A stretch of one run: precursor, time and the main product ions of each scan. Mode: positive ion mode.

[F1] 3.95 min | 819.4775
75.0109 10
99.0148 16
111.0166 47
115.0480 23
143.0465 100
144.0503 9
175.0767 25
193.1031 15
207.1211 7
211.1158 10
225.1333 11
229.1282 16
243.1445 15
471.2917 8

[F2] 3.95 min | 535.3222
156.0801 2
279.1441 30
280.1462 4
412.2546 1
414.2701 5
415.2737 2
416.2680 2
417.2771 1
491.3292 1
496.2764 2
497.2812 2
498.2779 1
532.3932 1
535.3223 100

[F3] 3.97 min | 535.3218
156.0789 1
279.1445 35
280.1475 5
281.1518 1
402.2899 1
414.2638 1
416.2684 1
491.3298 1
496.2683 1
498.2741 1
535.3219 100

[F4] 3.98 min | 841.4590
251.1121 1
402.2906 3
425.2096 7
426.2098 2
438.2654 2
439.2237 4
440.2235 1
440.2684 1
535.3204 2
667.3666 3
668.3740 1
741.4052 1
764.4037 2
841.4589 100

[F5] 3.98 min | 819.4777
75.0112 13
99.0150 24
111.0167 48
115.0484 33
143.0463 100
144.0488 13
175.0769 25
193.1040 18
229.1279 16
243.1455 21
402.2914 23
438.2711 13
471.2908 12
535.3205 14

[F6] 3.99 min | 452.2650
88.0445 7
120.0754 29
348.2812 78
349.2841 19
362.2972 26
384.2593 100
385.2627 25
386.2575 29
398.2753 34
399.2790 9
400.2744 8
416.2866 13
420.2363 14
422.2341 10

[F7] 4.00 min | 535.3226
279.1438 31
280.1480 5
491.3319 1
535.3217 100

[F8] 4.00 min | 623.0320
289.9314 5
331.9438 9
351.9507 8
393.9641 17
413.9705 11
415.9659 9
455.9825 16
457.9771 5
475.9892 15
477.9851 31
540.0035 82
541.0065 10
558.0152 26
623.0310 100

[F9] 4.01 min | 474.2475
402.2911 100
403.2951 23
404.2967 4
438.2687 60
439.2713 15
440.2668 19
441.2697 2

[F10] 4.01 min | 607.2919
473.2272 9
476.2177 7
477.2182 8
503.2411 18
504.2448 8
521.2542 14
547.2668 32
548.2633 12
549.2493 100
550.2540 44
551.2588 10
589.2738 12
605.2781 8
607.2927 75

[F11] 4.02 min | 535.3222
279.1444 33
280.1482 5
491.3326 1
535.3222 100

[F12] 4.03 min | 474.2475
402.2915 100
403.2940 24
404.2984 4
438.2692 96
439.2730 26
440.2673 30
441.2682 4

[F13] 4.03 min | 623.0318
289.9304 4
331.9443 7
351.9513 6
393.9642 15
413.9713 9
415.9667 10
455.9821 14
457.9778 4
475.9902 16
477.9858 27
540.0038 74
541.0079 8
558.0149 24
623.0314 100

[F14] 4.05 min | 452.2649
88.0447 5
120.0753 20
348.2808 21
362.2975 6
384.2591 100
385.2626 24
386.2570 30
398.2753 34
399.2793 8
400.2737 10
416.2867 9
420.2366 11
422.2345 8
452.2639 5

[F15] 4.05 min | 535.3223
279.1443 32
280.1479 5
281.1498 1
438.2702 1
491.3289 1
535.3218 100

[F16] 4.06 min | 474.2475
402.2910 56
403.2952 13
438.2691 100
439.2729 24
440.2674 29
441.2701 4

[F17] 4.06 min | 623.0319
289.9304 5
331.9440 9
351.9525 6
393.9636 17
413.9705 10
415.9673 10
455.9835 16
457.9794 4
475.9899 16
477.9856 29
540.0039 76
541.0063 9
558.0144 26
623.0317 100

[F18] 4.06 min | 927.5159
402.2911 8
438.2693 100
439.2727 24
440.2674 32
441.2705 8
474.2467 20
475.2500 6
476.2444 14
477.2475 3

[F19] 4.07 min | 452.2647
88.0446 5
102.0623 4
120.0754 20
348.2813 11
384.2594 100
385.2626 25
386.2572 29
387.2599 4
398.2755 33
399.2786 9
400.2737 10
416.2869 9
420.2373 10
422.2348 8

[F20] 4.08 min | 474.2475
402.2914 46
403.2949 12
438.2688 100
439.2729 25
440.2668 31
441.2707 4

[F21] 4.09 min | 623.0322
289.9312 5
331.9437 8
351.9522 5
393.9636 14
413.9706 9
415.9665 9
455.9821 13
457.9774 4
475.9893 15
477.9854 28
540.0035 78
541.0067 9
558.0146 23
623.0314 100

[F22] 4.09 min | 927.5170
402.2914 5
438.2691 100
439.2728 26
440.2674 31
441.2708 7
474.2465 21
475.2493 5
476.2442 13
477.2465 3

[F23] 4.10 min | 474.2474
402.2911 46
403.2942 10
438.2689 100
439.2722 25
440.2670 29
441.2696 4

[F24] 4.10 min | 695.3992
265.1272 1
279.1437 3
400.2751 1
439.2250 12
440.2287 3
521.3066 2
522.3095 1
695.3990 100

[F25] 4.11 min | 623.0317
289.9309 4
331.9448 10
351.9513 5
393.9640 18
413.9705 11
415.9667 12
455.9825 15
457.9793 5
475.9897 18
477.9848 31
540.0040 80
541.0073 9
558.0148 25
623.0317 100

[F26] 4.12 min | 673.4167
85.0335 15
99.0147 24
111.0161 39
115.0482 31
137.1078 22
143.0463 100
147.0935 16
161.1105 21
165.1061 13
175.0760 19
207.1202 26
221.1371 27
225.1321 35
257.1604 22

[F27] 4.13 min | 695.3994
265.1285 1
279.1445 4
280.1469 1
439.2258 15
440.2297 3
441.2318 1
521.3064 2
522.3104 1
695.3991 100

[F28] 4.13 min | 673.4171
85.0334 15
99.0146 25
111.0163 37
115.0482 31
137.1079 21
143.0464 100
147.0936 15
161.1105 24
165.1060 14
175.0758 21
207.1200 26
221.1374 30
225.1323 34
257.1609 21

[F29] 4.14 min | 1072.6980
400.2756 100
401.2787 27
402.2813 4
695.3989 82
696.4026 31
697.4051 7

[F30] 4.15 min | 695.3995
265.1283 1
279.1445 4
280.1481 1
439.2256 16
440.2289 4
441.2321 1
521.3064 2
522.3101 1
695.3995 100

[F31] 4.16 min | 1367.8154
695.4001 100
696.4031 48
697.4056 12

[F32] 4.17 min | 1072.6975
400.2760 100
401.2791 26
402.2832 3
695.3991 81
696.4023 30
697.4046 8

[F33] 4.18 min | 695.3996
265.1282 1
279.1446 3
439.2257 14
440.2293 3
521.3066 2
522.3109 1
695.3995 100

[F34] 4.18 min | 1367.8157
695.4001 100
696.4030 59
697.4053 14
698.4064 2

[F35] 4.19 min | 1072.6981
398.2594 5
398.3965 6
400.2760 64
401.2787 16
402.2863 3
695.3977 100
696.4046 36
697.4052 7

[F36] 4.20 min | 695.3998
265.1280 1
279.1447 4
280.1487 1
439.2259 14
440.2297 3
441.2323 1
521.3065 2
522.3114 1
695.4002 100

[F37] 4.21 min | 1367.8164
695.4005 100
696.4031 67
697.4056 17
698.4063 3

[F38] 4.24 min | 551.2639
449.1937 1
460.2184 1
461.2227 3
463.2066 3
464.2147 1
477.2566 1
478.2345 1
494.2620 1
523.2667 6
524.2666 2
533.2540 22
534.2574 7
549.2480 5
551.2640 100

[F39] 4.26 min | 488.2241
120.0756 26
382.2437 37
384.2423 10
418.2220 100
419.2242 27
420.2194 62
421.2218 15
422.2181 13
432.2380 36
433.2429 10
434.2353 25
452.2465 10
454.2000 16
456.1985 14

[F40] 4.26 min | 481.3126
95.0558 29
137.1083 25
147.0948 16
161.1107 21
165.1065 24
223.0478 86
225.0267 91
227.0259 15
281.0399 22
299.0503 100
300.0518 24
301.0476 27
418.2208 58
432.2390 21

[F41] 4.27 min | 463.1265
168.0810 8
207.0148 17
223.0471 58
224.0479 13
225.0266 85
226.0278 17
281.0387 29
282.0403 8
283.0224 8
284.9971 13
299.0503 100
300.0518 27
301.0485 16
355.0617 9

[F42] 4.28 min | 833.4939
99.0149 20
111.0164 37
115.0485 25
137.1078 12
143.0467 100
175.0755 26
207.1208 14
225.1320 22
243.1440 30
326.0289 15
368.0417 17
396.0744 13
495.1455 13
523.1767 13

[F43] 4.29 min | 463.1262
207.0145 19
223.0472 54
224.0482 12
225.0268 82
226.0276 17
227.0230 9
281.0385 29
282.0385 8
283.0208 7
284.9974 13
299.0503 100
300.0515 25
301.0490 12
355.0604 8

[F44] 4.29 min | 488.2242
120.0754 32
382.2437 33
384.2440 13
396.2596 13
418.2220 100
419.2243 28
420.2194 71
421.2206 16
432.2369 39
434.2345 23
454.1997 14
456.1958 16
485.1084 21
486.1110 16

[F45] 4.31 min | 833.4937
75.0109 9
99.0145 18
111.0163 36
115.0481 24
137.1078 11
143.0465 100
175.0760 27
207.1199 14
225.1321 22
243.1437 33
368.0417 12
396.0739 9
495.1458 10
523.1766 9

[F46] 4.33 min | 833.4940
75.0110 9
85.0334 6
99.0147 17
101.0310 7
111.0164 34
115.0482 24
137.1081 13
143.0465 100
144.0499 8
175.0762 27
207.1205 14
225.1323 21
243.1442 31
485.3079 8

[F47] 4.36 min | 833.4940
75.0109 7
85.0334 6
99.0147 17
101.0308 6
111.0163 36
115.0481 26
137.1080 11
143.0465 100
144.0502 8
175.0759 27
207.1203 15
225.1325 20
243.1441 29
485.3069 7

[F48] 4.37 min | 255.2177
69.0360 49
79.0220 33
81.0382 59
83.0539 55
93.0398 100
95.0555 81
97.0351 58
97.0715 48
107.0571 87
109.0738 31
111.0528 33
121.0746 77
135.0924 86
149.1091 51

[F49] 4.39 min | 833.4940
75.0111 8
85.0333 6
99.0148 17
101.0306 7
111.0164 37
115.0482 24
137.1081 11
143.0465 100
144.0501 8
175.0761 25
207.1205 14
225.1322 21
243.1441 27
485.3065 7

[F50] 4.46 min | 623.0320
331.9440 10
393.9646 16
413.9712 11
415.9660 10
455.9828 16
475.9891 18
477.9857 31
538.2558 25
540.0038 79
541.0070 9
558.0157 25
565.2437 19
566.2498 9
623.0316 100

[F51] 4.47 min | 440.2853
382.2093 4
404.3073 100
405.3107 23
406.3150 4
440.2845 19

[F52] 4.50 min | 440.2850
404.3070 100
405.3105 24
406.3137 4
440.2845 14

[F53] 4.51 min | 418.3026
88.0447 5
102.0624 3
120.0754 16
350.2969 100
351.3002 22
352.3039 3
364.3131 33
365.3165 8
382.3242 8
386.2750 22
387.2784 5
388.2730 7
400.2908 8
418.3019 4

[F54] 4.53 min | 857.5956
404.3073 100
405.3106 24
406.3143 3
440.2849 23
441.2891 6
442.2829 7

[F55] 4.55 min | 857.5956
404.3075 100
405.3108 25
406.3144 3
440.2850 20
441.2884 5
442.2831 6

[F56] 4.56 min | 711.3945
146.0943 1
404.3074 4
405.3075 1
426.2799 2
439.2259 17
440.2285 4
649.3926 11
650.3967 4
651.3751 2
667.4060 8
668.4068 2
693.3849 4
709.4157 13
711.3949 100

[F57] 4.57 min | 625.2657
393.9635 3
455.9828 3
475.9901 3
477.9864 5
521.2527 3
538.2556 8
539.2585 3
540.0039 12
558.0145 4
565.2430 6
566.2479 3
622.0286 100
623.0317 27
625.2659 14

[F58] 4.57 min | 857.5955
404.3071 100
405.3106 25
406.3126 3
440.2847 15
441.2878 4
442.2830 4

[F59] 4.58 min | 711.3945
146.0947 3
404.3072 8
426.2781 5
439.2256 19
440.2283 6
453.2426 3
649.3945 13
650.3960 4
651.3831 2
667.4039 8
668.4091 3
693.3884 3
709.4146 35
711.3939 100

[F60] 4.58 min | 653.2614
507.1992 12
517.2209 7
518.2276 5
522.2596 9
523.2603 5
549.2484 16
550.2526 6
566.2516 100
567.2551 36
568.2575 7
593.2378 5
607.2569 7
609.2700 6
653.2610 50

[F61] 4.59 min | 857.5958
404.3073 100
405.3105 25
406.3139 3
440.2850 14
441.2886 3
442.2832 4

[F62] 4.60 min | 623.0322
331.9433 9
351.9512 7
393.9641 17
413.9725 11
415.9664 10
455.9823 12
457.9779 4
475.9894 16
477.9853 29
538.2555 5
540.0039 75
541.0077 9
558.0145 25
623.0311 100

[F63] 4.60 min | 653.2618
507.2001 12
508.2027 4
517.2195 7
518.2267 6
522.2587 11
549.2487 17
550.2512 6
566.2507 100
567.2543 39
568.2570 7
593.2372 5
607.2556 6
609.2696 7
653.2598 49

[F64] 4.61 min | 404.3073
123.0518 3
131.0588 3
137.0306 3
160.0919 3
164.0860 5
171.0939 3
171.1166 7
364.3129 30
365.3166 22
366.3258 6
402.2849 6
402.3624 3
404.3072 100

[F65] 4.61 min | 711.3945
146.0948 6
279.1445 4
293.1586 2
295.1373 2
404.3069 9
405.3144 2
426.2767 7
439.2244 10
453.2418 8
622.1736 3
635.2054 3
649.3884 2
708.3950 4
709.4144 100

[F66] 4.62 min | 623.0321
289.9326 6
331.9450 11
351.9522 7
393.9642 21
413.9719 12
415.9664 13
455.9832 16
457.9781 6
475.9901 20
477.9857 34
540.0042 87
541.0071 11
558.0157 31
623.0319 100

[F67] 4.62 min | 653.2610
507.2002 13
508.2029 4
517.2218 7
518.2245 5
522.2600 10
549.2486 18
550.2509 6
566.2513 100
567.2540 39
568.2560 8
593.2396 4
607.2533 8
609.2685 6
653.2613 49

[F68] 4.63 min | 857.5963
404.3066 100
405.3101 21
437.1910 2
439.2252 3
440.2839 13
441.2831 4
442.2812 3
609.2687 3
631.2444 2
855.4731 13

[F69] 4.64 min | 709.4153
100.0838 1
146.0939 5
279.1451 4
345.2257 2
404.3068 2
426.2779 4
439.2244 5
451.2292 3
453.2427 8
454.2465 2
622.1693 3
706.3591 5
707.3976 27
709.4147 100

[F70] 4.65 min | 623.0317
289.9307 5
331.9442 8
351.9512 6
393.9637 16
413.9713 12
415.9676 10
455.9831 15
457.9787 4
475.9893 16
477.9850 28
540.0041 75
541.0073 9
558.0152 24
623.0316 100

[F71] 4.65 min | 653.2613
507.1998 13
517.2186 6
518.2251 5
522.2605 13
549.2490 18
550.2523 8
566.2515 100
567.2540 40
568.2576 9
593.2425 7
607.2500 4
609.2687 6
651.2858 6
653.2615 52

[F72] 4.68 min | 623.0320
289.9326 5
331.9437 8
351.9515 6
393.9638 15
413.9713 11
415.9672 10
455.9837 14
457.9792 6
475.9906 16
477.9857 30
540.0039 81
541.0076 10
558.0144 25
623.0321 100

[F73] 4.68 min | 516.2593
362.2974 100
363.3006 24
364.3031 3
398.2756 36
399.2785 9
400.2734 10
444.3034 44
445.3069 10
480.2818 9
481.2846 2
482.2795 2

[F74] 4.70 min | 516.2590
362.2976 100
363.3011 22
364.3037 2
398.2758 59
399.2796 13
400.2737 16
401.2758 2
434.2527 2
444.3036 40
445.3070 9
480.2813 12
481.2850 3
482.2793 4

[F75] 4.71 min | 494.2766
162.0907 19
362.2975 66
363.3007 15
390.2936 29
398.2752 100
399.2789 25
400.2737 28
426.2715 42
427.2750 10
428.2694 12
434.2530 26
435.2565 7
436.2508 16
462.2494 9

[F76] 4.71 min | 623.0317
289.9319 4
331.9437 7
351.9512 6
393.9649 13
413.9714 8
415.9676 8
455.9836 12
457.9791 4
475.9900 13
477.9858 25
540.0038 68
541.0068 8
558.0156 21
623.0313 100

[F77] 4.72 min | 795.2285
444.3050 6
617.1421 7
675.1438 19
676.1525 7
717.1946 74
718.1965 40
719.2051 8
735.1761 8
745.1879 12
753.1835 7
777.2170 100
778.2201 48
779.2234 10
795.2296 65

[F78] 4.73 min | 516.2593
362.2973 81
363.3008 18
364.3030 2
398.2756 100
399.2789 24
400.2735 29
401.2759 5
434.2536 3
444.3036 29
445.3071 7
480.2813 20
481.2848 5
482.2792 6

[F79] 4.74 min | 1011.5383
362.2971 4
398.2756 18
399.2788 4
400.2738 5
444.3039 30
445.3074 8
480.2813 100
481.2849 26
482.2798 32
483.2823 8
516.2590 40
517.2626 10
518.2565 25
519.2595 6

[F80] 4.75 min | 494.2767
102.0624 6
162.0907 15
362.2975 26
363.3009 6
390.2938 11
398.2756 100
399.2790 24
400.2735 29
426.2716 40
427.2755 10
428.2693 12
434.2532 18
436.2510 12
462.2491 7

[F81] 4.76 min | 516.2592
362.2973 33
363.3004 8
398.2755 100
399.2789 24
400.2734 28
401.2761 4
434.2533 2
444.3033 13
445.3066 3
480.2812 21
481.2844 5
482.2795 6

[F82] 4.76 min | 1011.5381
398.2758 20
399.2796 5
400.2739 6
444.3041 18
445.3075 5
480.2818 100
481.2850 27
482.2800 32
483.2830 8
516.2591 38
517.2628 11
518.2567 24
519.2595 6
520.2546 3

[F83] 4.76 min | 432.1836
126.0114 3
169.0344 7
182.0437 7
360.2274 19
361.2305 5
362.2970 6
396.2055 100
397.2089 24
398.2029 33
398.2755 25
399.2071 4
399.2796 4
400.2745 3
432.1838 4

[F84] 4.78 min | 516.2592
362.2976 16
363.3009 3
398.2758 100
399.2791 24
400.2736 28
401.2765 5
434.2537 2
444.3030 5
480.2807 21
481.2844 5
482.2792 6

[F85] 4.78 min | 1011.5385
398.2757 20
399.2788 5
400.2738 6
434.2538 2
444.3038 7
480.2816 100
481.2850 26
482.2796 31
483.2826 7
516.2593 35
517.2625 9
518.2568 22
519.2599 5
520.2551 3

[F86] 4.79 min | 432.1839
126.0112 3
169.0345 9
182.0436 9
360.2276 18
361.2307 5
362.2987 3
396.2056 100
397.2094 23
398.2034 34
398.2755 31
399.2068 5
399.2786 5
400.2731 3
432.1828 4

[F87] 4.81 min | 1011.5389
398.2758 22
399.2793 5
400.2738 6
434.2535 2
444.3044 2
480.2816 100
481.2851 27
482.2797 31
483.2823 7
516.2589 34
517.2624 9
518.2563 21
519.2596 5
520.2552 3

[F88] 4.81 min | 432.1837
116.0262 6
169.0343 8
182.0444 7
360.2278 22
361.2309 4
362.2969 4
396.2055 100
397.2092 27
398.2029 36
398.2758 47
399.2065 5
399.2796 9
400.2732 6
430.3127 6

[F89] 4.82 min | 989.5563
162.0910 16
398.2751 26
426.2719 9
434.2535 100
435.2557 27
436.2511 58
437.2538 14
458.2986 11
462.2491 34
463.2526 10
464.2471 24
494.2762 61
495.2794 17
496.2745 37

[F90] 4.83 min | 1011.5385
398.2758 22
399.2795 5
400.2738 6
434.2538 2
480.2817 100
481.2852 26
482.2797 32
483.2830 8
516.2591 32
517.2624 9
518.2566 20
519.2603 5
520.2551 3

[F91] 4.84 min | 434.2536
116.0262 3
169.0359 3
338.2968 4
360.2271 6
362.2987 7
396.2056 32
397.2053 7
398.2033 10
398.2752 100
399.2792 27
400.2734 26
401.2769 6
432.3085 4
434.2542 12

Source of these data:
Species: Moorena bouillonii
Mass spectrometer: impact HD
This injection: material: cyanobacterial biomass; setting: Saipan; latitude and longitude as deposited: 15.16 N, 145.76 E; shrimp association: shrimp; extract: dichloromethane-methanol (2:1)
Data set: Moorena bouillonii extracts
